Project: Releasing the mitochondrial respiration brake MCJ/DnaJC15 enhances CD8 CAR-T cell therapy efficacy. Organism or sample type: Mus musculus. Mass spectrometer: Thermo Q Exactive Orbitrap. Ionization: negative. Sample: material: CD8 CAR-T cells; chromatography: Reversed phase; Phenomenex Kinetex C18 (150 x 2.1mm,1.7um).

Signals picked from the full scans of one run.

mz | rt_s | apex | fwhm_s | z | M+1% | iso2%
510.881 | 41 | 3.3e6 | 3 | 1 | 9 | 34
592.885 | 41 | 2.1e6 | 3 | 1 | 12 | 33
578.869 | 41 | 2.0e6 | 3 | 1 | 11 | 43
509.041 | 41 | 1.3e6 | 2 | 1 | 17 | -
646.856 | 41 | 1.1e6 | 3 | 1 | 14 | 31
538.913 | 41 | 9.1e5 | 2 | - | - | -
577.029 | 41 | 8.3e5 | 2 | - | - | -
606.900 | 41 | 8.3e5 | 2 | - | - | -
248.960 | 41 | 1.8e7 | 3 | - | - | -
316.948 | 41 | 1.6e7 | 3 | 1 | 6 | 2
384.935 | 41 | 1.0e7 | 3 | 1 | 6 | 3
330.964 | 41 | 8.0e6 | 3 | 1 | 7 | 2
452.923 | 41 | 8.0e6 | 3 | 1 | 8 | 4
398.951 | 41 | 6.9e6 | 3 | 1 | 7 | 3
466.938 | 41 | 6.5e6 | 3 | 1 | 11 | 4
180.973 | 41 | 6.4e6 | 3 | 1 | 4 | -
262.976 | 41 | 6.0e6 | 3 | - | - | -
520.910 | 41 | 5.5e6 | 2 | 1 | 8 | -
534.926 | 41 | 4.9e6 | 3 | 1 | 11 | -
480.954 | 41 | 1.8e6 | 2 | 1 | 9 | -
412.967 | 41 | 1.6e6 | 2 | 1 | 10 | -
344.979 | 41 | 1.5e6 | 2 | - | - | -
660.872 | 41 | 1.3e6 | 2 | 1 | 10 | 32
728.860 | 41 | 7.9e5 | 2 | 1 | 22 | 33
526.855 | 41 | 7.1e5 | 3 | - | - | -
276.992 | 41 | 6.4e5 | 3 | - | - | -
548.942 | 41 | 1.7e6 | 2 | 1 | 13 | -
194.989 | 41 | 1.6e6 | 3 | - | - | -
616.929 | 41 | 1.2e6 | 3 | 1 | 13 | -
458.868 | 41 | 6.5e5 | 2 | - | - | -
112.986 | 42 | 4.8e7 | 2 | 1 | 2 | -
602.913 | 42 | 3.1e6 | 2 | 1 | 15 | -
588.898 | 42 | 3.1e6 | 3 | 1 | 11 | -
314.932 | 42 | 6.5e5 | 3 | - | - | -
414.925 | 42 | 6.3e5 | 3 | - | - | -
536.884 | 42 | 1.1e6 | 2 | 1 | 12 | -
400.909 | 42 | 1.0e6 | 3 | - | - | -
550.900 | 42 | 9.7e5 | 2 | - | - | -
482.912 | 42 | 9.4e5 | 2 | 1 | 10 | -
656.885 | 42 | 9.3e5 | 3 | 1 | 11 | -
332.922 | 42 | 8.6e5 | 3 | - | - | -
249.964 | 42 | 8.4e5 | 3 | - | - | -
618.887 | 42 | 7.9e5 | 3 | - | - | -
468.897 | 42 | 1.3e6 | 3 | 1 | 8 | -
670.901 | 42 | 1.1e6 | 3 | - | - | -
604.872 | 42 | 8.5e5 | 2 | - | - | -
104.954 | 43 | 1.4e6 | 1 | - | - | -
246.945 | 43 | 6.8e5 | 3 | - | - | -
173.104 | 43 | 9.7e5 | 3 | - | - | -
378.918 | 44 | 7.2e5 | 1 | - | - | -
324.947 | 44 | 6.4e5 | 1 | - | - | -
158.979 | 44 | 3.8e6 | 2 | 1 | 12 | 19
242.943 | 44 | 2.8e6 | 1 | - | - | -
172.994 | 44 | 1.5e6 | 1 | 1 | 14 | 15
146.961 | 44 | 1.5e6 | 1 | - | - | -
256.959 | 44 | 1.2e6 | 1 | - | - | -
310.931 | 44 | 9.7e5 | 1 | - | - | -
226.966 | 44 | 9.5e5 | 1 | - | - | -
174.956 | 44 | 2.1e7 | 1 | 1 | 3 | 1
188.972 | 44 | 6.5e6 | 2 | 1 | 5 | -
194.990 | 44 | 3.0e6 | 1 | - | - | -
304.914 | 44 | 2.0e6 | 1 | - | - | -
318.930 | 44 | 1.3e6 | 1 | - | - | -
288.936 | 44 | 1.3e6 | 1 | - | - | -
190.928 | 44 | 9.4e5 | 1 | - | - | -
146.923 | 44 | 8.5e5 | 1 | - | - | -
146.939 | 44 | 8.3e5 | 1 | - | - | -
200.965 | 44 | 6.4e5 | 4 | - | - | -
322.887 | 44 | 6.3e5 | 1 | - | - | -
152.979 | 44 | 7.0e6 | 2 | 1 | 3 | 2
228.960 | 44 | 3.6e6 | 4 | 1 | 2 | -
148.984 | 44 | 1.4e6 | 3 | - | - | -
266.962 | 44 | 1.0e6 | 2 | - | - | -
176.979 | 44 | 9.3e5 | 3 | - | - | -
193.993 | 44 | 7.8e5 | 3 | - | - | -
166.995 | 44 | 7.3e5 | 2 | - | - | -
134.865 | 44 | 6.5e5 | 1 | - | - | -
252.946 | 45 | 3.1e6 | 2 | 1 | 5 | 10
340.920 | 45 | 2.3e6 | 2 | 1 | 6 | 9
312.925 | 45 | 1.0e6 | 2 | - | - | -
354.936 | 45 | 1.0e6 | 2 | - | - | -
184.963 | 45 | 9.1e5 | 2 | - | - | -
224.951 | 45 | 7.3e5 | 2 | - | - | -
206.973 | 45 | 4.7e6 | 3 | - | - | -
179.981 | 45 | 4.7e6 | 1 | - | - | -
306.944 | 45 | 2.5e6 | 3 | 1 | 5 | 7
145.963 | 45 | 1.7e6 | 5 | - | - | -
278.949 | 45 | 1.3e6 | 3 | - | - | -
428.894 | 45 | 8.7e5 | 2 | - | - | -
320.960 | 45 | 8.6e5 | 3 | - | - | -
212.958 | 45 | 7.3e5 | 2 | - | - | -
236.968 | 45 | 6.3e5 | 2 | - | - | -
150.983 | 45 | 1.2e8 | 3 | - | - | -
192.993 | 45 | 1.7e7 | 3 | 1 | 5 | 2
182.967 | 45 | 1.3e7 | 2 | - | - | -
106.993 | 45 | 1.2e7 | 3 | 1 | 1 | -
164.999 | 45 | 9.6e6 | 3 | 1 | 4 | -
134.988 | 45 | 4.2e6 | 2 | 1 | 3 | -
122.988 | 45 | 2.6e6 | 3 | - | - | -
180.982 | 45 | 2.4e6 | 3 | 1 | 5 | -
478.921 | 45 | 1.1e6 | 3 | - | - | -
288.952 | 45 | 8.0e5 | 3 | - | - | -
207.009 | 45 | 7.2e5 | 4 | - | - | -
316.947 | 45 | 6.6e5 | 3 | - | - | -
312.952 | 45 | 1.5e6 | 3 | - | - | -
284.957 | 45 | 9.7e5 | 3 | - | - | -
414.905 | 45 | 6.6e5 | 3 | - | - | -
252.973 | 46 | 2.3e6 | 3 | 1 | 9 | -
196.983 | 46 | 8.2e5 | 3 | - | - | -
178.978 | 46 | 1.6e8 | 3 | 1 | 3 | -
210.962 | 46 | 3.1e7 | 3 | 1 | 2 | 2
238.957 | 46 | 6.2e6 | 3 | - | - | -
151.986 | 46 | 2.9e6 | 3 | - | - | -
326.931 | 46 | 2.8e6 | 3 | - | - | -
432.916 | 46 | 1.8e6 | 3 | 1 | 9 | -
220.988 | 46 | 1.3e6 | 3 | 1 | 10 | -
340.947 | 46 | 1.1e6 | 3 | - | - | -
520.932 | 46 | 9.7e5 | 2 | - | - | -
298.936 | 46 | 7.7e6 | 3 | 1 | 4 | 3
270.941 | 46 | 7.3e6 | 3 | - | - | -
224.978 | 46 | 4.5e6 | 3 | - | - | -
506.916 | 46 | 2.7e6 | 3 | 1 | 7 | 5
460.911 | 46 | 2.5e6 | 3 | 1 | 7 | 5
556.911 | 46 | 2.3e6 | 3 | 1 | 10 | -
242.946 | 46 | 2.2e6 | 3 | - | - | -
152.987 | 46 | 1.7e6 | 3 | - | - | -
474.926 | 46 | 8.3e5 | 2 | - | - | -
538.900 | 46 | 7.6e5 | 2 | - | - | -
570.927 | 46 | 7.6e5 | 2 | - | - | -
194.990 | 47 | 1.9e6 | 1 | - | - | -
168.949 | 47 | 1.8e6 | 3 | - | - | -
260.957 | 47 | 9.7e5 | 3 | - | - | -
236.978 | 47 | 2.6e6 | 1 | - | - | -
216.009 | 47 | 1.9e6 | 1 | - | - | -
262.015 | 47 | 1.4e6 | 1 | - | - | -
264.973 | 47 | 1.2e6 | 1 | - | - | -
275.989 | 47 | 9.4e5 | 1 | - | - | -
218.970 | 47 | 1.1e7 | 1 | 1 | 3 | 1
176.999 | 47 | 7.2e6 | 1 | 1 | 5 | 2
128.035 | 47 | 5.3e6 | 1 | 1 | 6 | -
306.077 | 47 | 5.2e6 | 2 | 1 | 11 | 4
246.965 | 47 | 5.0e6 | 1 | - | - | -
234.020 | 47 | 2.3e6 | 1 | 1 | 6 | -
286.958 | 47 | 1.3e6 | 1 | - | - | -
149.004 | 47 | 1.1e6 | 1 | - | - | -
366.056 | 47 | 1.1e6 | 1 | - | - | -
204.993 | 47 | 1.0e6 | 1 | - | - | -
234.929 | 47 | 8.9e5 | 1 | - | - | -
89.024 | 48 | 1.3e7 | 2 | 1 | 3 | -
68.996 | 48 | 5.6e6 | 1 | - | - | -
71.014 | 48 | 3.0e6 | 1 | - | - | -
210.950 | 48 | 1.0e6 | 1 | - | - | -
203.014 | 48 | 8.6e5 | 1 | - | - | -
244.986 | 48 | 6.9e5 | 1 | - | - | -
305.069 | 48 | 6.6e5 | 2 | - | - | -
112.986 | 48 | 2.4e7 | 2 | 1 | 2 | -
96.960 | 48 | 1.6e7 | 2 | - | - | -
117.019 | 48 | 1.0e6 | 2 | 1 | 6 | -
96.960 | 48 | 1.9e7 | 2 | - | - | -
194.927 | 48 | 1.5e6 | 1 | - | - | -
216.909 | 48 | 1.0e6 | 1 | - | - | -
179.014 | 48 | 8.7e5 | 4 | 1 | 4 | -
98.956 | 48 | 8.2e5 | 2 | - | - | -
71.014 | 48 | 4.9e6 | 1 | 1 | 5 | -
145.963 | 48 | 1.7e6 | 5 | - | - | -
127.001 | 50 | 7.7e5 | 4 | 1 | 4 | -
71.014 | 50 | 5.0e6 | 2 | - | - | -
167.021 | 50 | 1.1e6 | 1 | 1 | 5 | -
235.974 | 51 | 9.4e5 | 3 | - | - | -
127.001 | 52 | 6.9e5 | 5 | - | - | -
145.963 | 53 | 1.5e6 | 2 | 1 | 8 | -
180.067 | 54 | 6.9e6 | 1 | 1 | 10 | -
151.026 | 54 | 8.0e5 | 1 | - | - | -
198.075 | 54 | 6.4e5 | 2 | 1 | 7 | -
145.963 | 55 | 1.5e6 | 7 | - | - | -
179.014 | 55 | 9.2e5 | 2 | - | - | -
177.968 | 55 | 8.9e5 | 8 | - | - | -
178.978 | 56 | 1.9e6 | 1 | - | - | -
235.974 | 56 | 1.7e6 | 5 | 1 | 1 | -
228.960 | 56 | 1.5e6 | 2 | 1 | 3 | 9
179.014 | 57 | 2.0e6 | 3 | 1 | 4 | 6
150.983 | 57 | 1.9e6 | 3 | 1 | 2 | 16
164.999 | 57 | 1.9e6 | 4 | 1 | 3 | 8
192.993 | 57 | 6.9e5 | 3 | 1 | 5 | 19
236.971 | 57 | 6.5e5 | 25 | - | - | -
177.968 | 57 | 1.1e6 | 13 | - | - | -
221.958 | 57 | 8.9e5 | 21 | - | - | -
235.974 | 57 | 1.8e6 | 2 | 1 | 7 | 1
234.976 | 58 | 1.6e6 | 15 | - | - | -
165.019 | 59 | 7.6e5 | 3 | 1 | 10 | -
96.970 | 59 | 1.4e6 | 1 | - | - | -
96.970 | 60 | 1.7e6 | 1 | - | - | -
96.970 | 61 | 3.3e6 | 1 | - | - | -
96.960 | 62 | 7.5e5 | 6 | - | - | -
145.963 | 63 | 1.4e6 | 2 | - | - | -
96.970 | 63 | 5.0e6 | 2 | - | - | -
234.976 | 64 | 1.2e6 | 2 | - | - | -
78.959 | 64 | 7.9e5 | 4 | - | - | -
165.019 | 64 | 7.0e5 | 3 | 1 | 9 | -
96.970 | 65 | 5.6e6 | 2 | - | - | -
